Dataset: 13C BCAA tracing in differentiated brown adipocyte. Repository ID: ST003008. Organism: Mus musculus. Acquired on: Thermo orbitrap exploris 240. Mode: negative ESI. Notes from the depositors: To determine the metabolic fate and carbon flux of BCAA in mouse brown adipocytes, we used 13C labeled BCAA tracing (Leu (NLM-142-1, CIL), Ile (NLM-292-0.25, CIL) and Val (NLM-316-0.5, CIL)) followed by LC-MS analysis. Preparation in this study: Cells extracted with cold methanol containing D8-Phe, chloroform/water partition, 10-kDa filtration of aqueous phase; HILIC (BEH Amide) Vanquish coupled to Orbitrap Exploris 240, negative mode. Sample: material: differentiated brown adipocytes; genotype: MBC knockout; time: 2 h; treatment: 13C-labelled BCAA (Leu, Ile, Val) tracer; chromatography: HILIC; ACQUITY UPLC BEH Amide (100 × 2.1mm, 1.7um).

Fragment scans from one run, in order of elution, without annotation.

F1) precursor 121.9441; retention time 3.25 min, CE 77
mz,intensity
215.358,763
221.637,743
224.962,803
307.465,764
492.782,859
521.409,868
549.624,825
975.226,797
1071.048,760
1093.533,855
1563.071,989
1606.470,999

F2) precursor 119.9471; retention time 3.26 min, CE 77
mz,intensity
45.993,23
61.988,999
79.957,34
119.947,72

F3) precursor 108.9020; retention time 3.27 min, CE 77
mz,intensity
43.934,38
59.917,36
67.030,49
81.046,45
107.074,36
108.902,999

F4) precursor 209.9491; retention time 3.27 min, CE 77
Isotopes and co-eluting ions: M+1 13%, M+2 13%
mz,intensity
61.988,999
209.949,295

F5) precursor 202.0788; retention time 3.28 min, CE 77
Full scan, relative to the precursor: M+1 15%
mz,intensity
59.014,346
66.010,79
94.925,271
96.923,90
108.902,122
136.841,64
137.941,142
144.870,999
158.062,138

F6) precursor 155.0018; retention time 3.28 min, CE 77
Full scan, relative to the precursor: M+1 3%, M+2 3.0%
mz,intensity
41.999,129
59.014,999
60.901,54
61.988,966
73.955,55
76.970,74
79.957,92
94.925,750
96.922,334
96.960,147
112.923,86

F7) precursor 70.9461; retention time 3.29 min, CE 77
mz,intensity
41.003,129
42.943,24
44.780,29
52.021,26
53.876,29
62.542,29
63.341,28
70.946,999

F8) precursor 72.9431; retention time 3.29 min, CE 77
mz,intensity
44.610,34
44.998,228
52.981,35
54.293,34
58.787,31
66.268,34
69.183,32
70.827,33
71.419,36
72.943,999

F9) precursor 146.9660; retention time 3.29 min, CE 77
mz,intensity
45.993,34
61.988,999
146.966,12

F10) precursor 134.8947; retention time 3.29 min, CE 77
mz,intensity
65.015,8
66.010,24
99.926,126
100.926,5
109.942,38
134.895,999

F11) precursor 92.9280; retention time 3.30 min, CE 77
mz,intensity
92.928,999
93.009,18

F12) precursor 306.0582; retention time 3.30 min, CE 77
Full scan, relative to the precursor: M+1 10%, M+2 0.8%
mz,intensity
61.988,999
228.122,13
229.135,20

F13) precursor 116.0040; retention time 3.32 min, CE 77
mz,intensity
41.999,290
44.014,371
56.999,286
59.014,339
70.946,742
72.017,984
86.074,300
99.926,999
116.007,459

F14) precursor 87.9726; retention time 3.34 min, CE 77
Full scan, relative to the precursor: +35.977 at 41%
mz,intensity
70.946,999

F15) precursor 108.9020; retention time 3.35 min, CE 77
mz,intensity
43.671,58
48.722,57
54.417,56
56.199,54
57.832,59
63.194,57
66.764,62
72.943,155
85.160,55
88.131,62
103.776,61
108.902,999

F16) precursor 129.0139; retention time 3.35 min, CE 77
mz,intensity
45.993,999
57.026,283
60.009,945
61.895,196
73.878,233
80.042,188
85.029,247

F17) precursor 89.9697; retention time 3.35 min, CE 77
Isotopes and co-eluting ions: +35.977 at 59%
mz,intensity
72.943,999

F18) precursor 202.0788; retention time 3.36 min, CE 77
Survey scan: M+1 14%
mz,intensity
59.014,239
66.010,197
92.928,387
94.925,999
144.870,534
153.174,203
156.173,209
200.233,184

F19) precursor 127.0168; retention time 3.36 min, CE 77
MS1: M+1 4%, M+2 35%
mz,intensity
41.999,999
55.019,608
72.943,605
74.976,469
76.016,384
92.114,454
100.004,423
112.023,410
127.015,501

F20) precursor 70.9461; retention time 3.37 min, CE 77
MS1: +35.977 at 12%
mz,intensity
41.003,56
44.239,22
45.449,20
50.850,20
65.471,20
70.946,999

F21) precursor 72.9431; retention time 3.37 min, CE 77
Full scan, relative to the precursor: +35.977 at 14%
mz,intensity
44.998,217
72.943,999

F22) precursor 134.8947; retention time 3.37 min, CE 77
mz,intensity
65.015,6
66.010,18
91.031,5
92.025,7
99.926,117
109.942,14
134.895,999

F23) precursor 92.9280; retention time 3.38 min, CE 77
mz,intensity
65.014,6
92.928,999

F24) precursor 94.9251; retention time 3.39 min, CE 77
mz,intensity
50.004,10
65.010,8
67.030,12
76.970,16
77.042,8
79.957,16
82.033,8
94.925,999

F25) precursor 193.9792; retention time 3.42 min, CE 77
mz,intensity
55.893,25
68.974,26
70.946,999
85.041,103
87.973,316
94.977,24
97.041,50
118.009,27
132.044,24
166.063,76
176.183,29

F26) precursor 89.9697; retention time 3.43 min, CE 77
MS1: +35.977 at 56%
mz,intensity
72.943,999
73.964,328

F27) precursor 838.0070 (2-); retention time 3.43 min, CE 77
mz,intensity
193.979,695
195.976,999
197.973,448
301.983,649
302.981,514
303.980,576
328.485,638
329.483,749
330.481,759
356.981,536
409.985,665
462.989,837
463.987,490
490.489,523

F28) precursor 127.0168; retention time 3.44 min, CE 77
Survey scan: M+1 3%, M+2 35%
mz,intensity
41.999,999
127.016,659

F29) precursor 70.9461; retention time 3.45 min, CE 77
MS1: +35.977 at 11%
mz,intensity
41.003,42
47.893,20
58.733,18
70.946,999

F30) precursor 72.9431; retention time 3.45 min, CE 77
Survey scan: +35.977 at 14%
mz,intensity
44.998,167
47.485,29
48.958,33
55.076,31
57.948,29
59.330,28
72.943,999

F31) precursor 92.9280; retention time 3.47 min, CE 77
mz,intensity
45.002,8
92.928,999

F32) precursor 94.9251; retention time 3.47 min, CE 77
mz,intensity
58.969,12
79.957,15
94.925,999

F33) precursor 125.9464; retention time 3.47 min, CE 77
mz,intensity
41.015,216
41.999,300
54.935,142
65.999,146
70.946,611
72.943,999
78.932,112
87.014,108
95.952,135

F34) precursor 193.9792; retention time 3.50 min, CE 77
mz,intensity
70.946,999
83.082,26
85.041,40
87.973,256
96.095,24
97.041,47
127.096,24
166.062,59

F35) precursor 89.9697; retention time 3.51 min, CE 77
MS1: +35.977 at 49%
mz,intensity
44.022,699
72.943,999

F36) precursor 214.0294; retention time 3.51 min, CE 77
mz,intensity
65.959,466
71.014,807
84.075,345
87.009,471
101.025,999
117.020,409
129.020,655
148.983,381
200.174,439
209.056,342

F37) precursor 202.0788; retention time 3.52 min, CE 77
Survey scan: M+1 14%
mz,intensity
94.925,999
110.072,542
114.843,562
120.065,577
132.164,554
150.025,560
187.813,597

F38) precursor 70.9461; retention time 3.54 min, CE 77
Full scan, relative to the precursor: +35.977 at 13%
mz,intensity
41.003,50
43.019,32
52.962,32
61.824,28
68.375,31
70.946,999

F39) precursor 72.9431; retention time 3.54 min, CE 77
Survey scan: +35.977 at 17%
mz,intensity
40.412,35
40.515,36
41.642,35
43.401,40
44.998,219
45.912,40
46.270,41
52.075,41
69.851,37
72.943,999

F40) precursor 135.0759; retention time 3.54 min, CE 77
mz,intensity
65.015,100
66.010,224
87.999,56
92.025,138
99.926,999
108.033,49
108.040,130
109.942,207
135.076,691

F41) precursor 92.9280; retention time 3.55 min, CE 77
mz,intensity
42.949,15
43.905,13
89.925,15
92.928,999

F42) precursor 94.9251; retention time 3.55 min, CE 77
mz,intensity
94.925,999
94.965,65
94.981,73
94.995,66
95.025,107

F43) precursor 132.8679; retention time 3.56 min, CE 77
mz,intensity
74.984,7
107.036,13
117.055,7
132.868,999

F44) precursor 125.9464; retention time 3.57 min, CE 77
mz,intensity
41.015,474
41.999,719
43.027,177
70.946,236
72.943,999
95.952,344

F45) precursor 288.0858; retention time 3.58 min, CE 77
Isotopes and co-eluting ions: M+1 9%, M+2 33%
mz,intensity
61.988,999
86.927,130
149.171,139
224.130,124

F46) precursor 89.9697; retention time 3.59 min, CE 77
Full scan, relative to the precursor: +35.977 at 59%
mz,intensity
43.019,696
44.022,999
72.943,949

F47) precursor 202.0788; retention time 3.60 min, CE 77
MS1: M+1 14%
mz,intensity
57.085,620
94.925,999
184.841,628
192.243,603

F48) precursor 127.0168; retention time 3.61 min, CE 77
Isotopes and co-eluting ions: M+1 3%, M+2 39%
mz,intensity
41.999,999
55.019,324
59.003,247
122.016,150
127.015,532

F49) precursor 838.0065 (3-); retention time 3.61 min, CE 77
mz,intensity
195.976,664
301.983,439
303.980,601
328.484,635
329.483,999
330.482,804
354.985,484
355.984,450
356.982,513
409.985,768
462.988,623
490.489,473
515.993,439
517.990,424

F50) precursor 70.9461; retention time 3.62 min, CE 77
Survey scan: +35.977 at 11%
mz,intensity
41.003,341
43.019,199
53.003,211
65.819,46
68.998,75
70.946,999

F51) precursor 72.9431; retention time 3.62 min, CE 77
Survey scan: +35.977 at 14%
mz,intensity
44.998,433
52.694,97
54.029,85
54.894,74
63.263,74
72.943,999

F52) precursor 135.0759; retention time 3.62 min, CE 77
mz,intensity
61.988,59
65.015,72
66.010,185
92.025,93
99.926,999
100.926,74
108.040,101
109.942,243
135.076,270

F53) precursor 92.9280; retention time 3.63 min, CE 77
mz,intensity
48.011,13
65.014,23
65.999,19
72.994,12
92.928,999

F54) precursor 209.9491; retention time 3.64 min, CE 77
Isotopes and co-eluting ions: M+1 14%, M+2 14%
mz,intensity
61.988,999
209.949,304

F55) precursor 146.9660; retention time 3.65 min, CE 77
mz,intensity
45.993,33
61.988,999
146.966,16

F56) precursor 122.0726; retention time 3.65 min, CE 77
mz,intensity
43.010,40
61.021,999
61.988,67
122.073,401

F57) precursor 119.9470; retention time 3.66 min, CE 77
mz,intensity
45.993,28
60.017,15
61.021,13
61.988,999
79.957,23
119.947,73

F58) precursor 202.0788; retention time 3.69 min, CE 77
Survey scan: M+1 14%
mz,intensity
59.014,999
60.017,145
61.021,85
61.988,287
73.046,80
121.070,124
122.073,95
174.993,104

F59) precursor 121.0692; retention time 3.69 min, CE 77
mz,intensity
43.010,45
60.017,83
61.021,999
61.988,96
121.069,82

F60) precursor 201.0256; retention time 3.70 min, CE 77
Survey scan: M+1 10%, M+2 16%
mz,intensity
59.014,999
61.988,207
102.043,15
106.883,14
157.036,71
159.015,17
201.026,115

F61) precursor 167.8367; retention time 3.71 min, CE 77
mz,intensity
41.999,38
110.055,27
132.868,400
134.047,212
134.866,999

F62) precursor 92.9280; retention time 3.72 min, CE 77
mz,intensity
50.003,44
50.896,44
65.015,58
92.928,999

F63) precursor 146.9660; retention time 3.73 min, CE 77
mz,intensity
45.993,39
61.988,999
146.966,16

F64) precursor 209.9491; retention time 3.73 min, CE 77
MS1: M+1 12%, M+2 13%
mz,intensity
61.988,999
79.957,17
124.007,16
136.007,15
209.949,239

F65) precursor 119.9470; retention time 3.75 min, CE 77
mz,intensity
45.993,31
61.988,999
79.957,40
119.947,59

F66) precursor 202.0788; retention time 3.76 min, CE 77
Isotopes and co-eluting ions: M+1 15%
mz,intensity
59.014,999
61.988,272
108.041,74
131.152,100
174.994,115

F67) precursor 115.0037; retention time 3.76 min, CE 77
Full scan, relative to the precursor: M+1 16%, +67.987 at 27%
mz,intensity
41.003,157
43.019,84
44.014,22
44.998,104
52.055,18
59.014,51
68.996,38
71.014,999
71.050,64
87.009,44
115.004,460

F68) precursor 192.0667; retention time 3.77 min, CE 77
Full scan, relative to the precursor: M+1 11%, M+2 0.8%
mz,intensity
74.025,999
192.067,19

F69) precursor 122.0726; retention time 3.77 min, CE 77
mz,intensity
41.999,39
43.010,40
45.993,42
61.021,893
61.988,999
63.993,23
79.957,232
93.079,25
94.030,44
94.981,126
102.987,20
111.908,24
112.080,22
122.073,366

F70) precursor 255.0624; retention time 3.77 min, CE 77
mz,intensity
56.900,93
61.988,999
76.900,96
117.984,89
136.108,122
154.948,301
210.219,90
219.846,184
225.078,108
236.938,109
237.079,301

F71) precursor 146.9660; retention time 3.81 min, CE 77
mz,intensity
45.993,33
61.988,999
146.966,16

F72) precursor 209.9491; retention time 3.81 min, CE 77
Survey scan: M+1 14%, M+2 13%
mz,intensity
61.988,999
209.949,261

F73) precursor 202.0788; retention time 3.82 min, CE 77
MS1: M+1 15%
mz,intensity
59.014,999
59.067,68
61.988,227
135.928,95
144.870,75
174.993,88

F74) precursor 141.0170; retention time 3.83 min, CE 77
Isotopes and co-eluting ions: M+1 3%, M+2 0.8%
mz,intensity
59.014,999
141.017,10

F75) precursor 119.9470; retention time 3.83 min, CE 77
mz,intensity
45.993,28
61.988,999
79.958,29
119.947,69

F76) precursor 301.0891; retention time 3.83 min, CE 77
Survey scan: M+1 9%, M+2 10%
mz,intensity
52.369,39
61.988,999
67.556,42
76.601,41
86.716,51
93.608,39
99.350,55
119.516,39
123.560,40
138.056,42
189.534,42
298.683,49

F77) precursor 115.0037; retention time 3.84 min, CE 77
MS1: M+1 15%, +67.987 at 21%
mz,intensity
41.003,123
43.019,86
44.912,16
44.998,81
58.070,14
59.014,37
68.996,24
71.014,999
71.050,26
75.027,13
82.013,13
87.009,41
115.004,423

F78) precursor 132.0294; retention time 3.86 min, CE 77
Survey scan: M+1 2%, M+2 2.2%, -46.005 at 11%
mz,intensity
41.031,131
44.998,132
57.026,26
58.029,26
59.041,157
69.026,32
87.036,999
88.040,25
132.029,204

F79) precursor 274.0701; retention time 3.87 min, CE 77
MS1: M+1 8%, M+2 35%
mz,intensity
61.988,999
91.013,220
166.062,380
226.099,276

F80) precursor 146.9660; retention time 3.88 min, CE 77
mz,intensity
45.993,35
61.988,999
146.966,13

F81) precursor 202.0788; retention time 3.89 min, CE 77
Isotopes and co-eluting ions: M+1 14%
mz,intensity
45.614,54
50.353,49
51.312,55
53.531,54
53.856,57
59.014,999
61.988,173
74.233,52
76.196,59
78.188,58
98.849,65
113.661,57
128.507,56
163.733,57

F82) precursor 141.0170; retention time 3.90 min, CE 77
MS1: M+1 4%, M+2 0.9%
mz,intensity
59.014,999

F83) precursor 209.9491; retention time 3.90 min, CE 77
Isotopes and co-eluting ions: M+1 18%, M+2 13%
mz,intensity
61.988,999
209.949,252

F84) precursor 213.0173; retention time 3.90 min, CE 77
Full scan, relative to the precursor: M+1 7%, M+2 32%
mz,intensity
58.030,272
61.988,526
85.041,521
99.009,497
113.036,999
134.098,295
152.154,318
168.990,652
197.992,658
213.017,482

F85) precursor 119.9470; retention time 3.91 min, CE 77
mz,intensity
45.994,36
61.988,999
73.883,14
79.958,34
100.025,10
119.947,67

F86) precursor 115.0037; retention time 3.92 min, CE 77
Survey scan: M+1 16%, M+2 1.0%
mz,intensity
41.003,102
43.019,77
44.998,99
53.003,11
59.014,13
71.014,999
71.050,34
72.017,14
87.009,40
115.004,427

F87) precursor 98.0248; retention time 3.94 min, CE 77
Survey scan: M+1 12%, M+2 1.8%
mz,intensity
98.025,999

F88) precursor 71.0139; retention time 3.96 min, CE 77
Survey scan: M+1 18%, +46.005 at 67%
mz,intensity
41.003,177
43.019,53
44.998,24
47.994,24
49.152,26
53.003,23
58.749,21
59.343,21
67.389,26
67.423,21
71.014,999

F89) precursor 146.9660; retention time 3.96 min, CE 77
mz,intensity
45.993,37
61.988,999
146.966,15

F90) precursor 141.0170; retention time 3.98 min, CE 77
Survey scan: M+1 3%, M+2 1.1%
mz,intensity
59.014,999
141.017,11

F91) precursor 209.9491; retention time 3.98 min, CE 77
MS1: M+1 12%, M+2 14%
mz,intensity
61.988,999
209.949,261
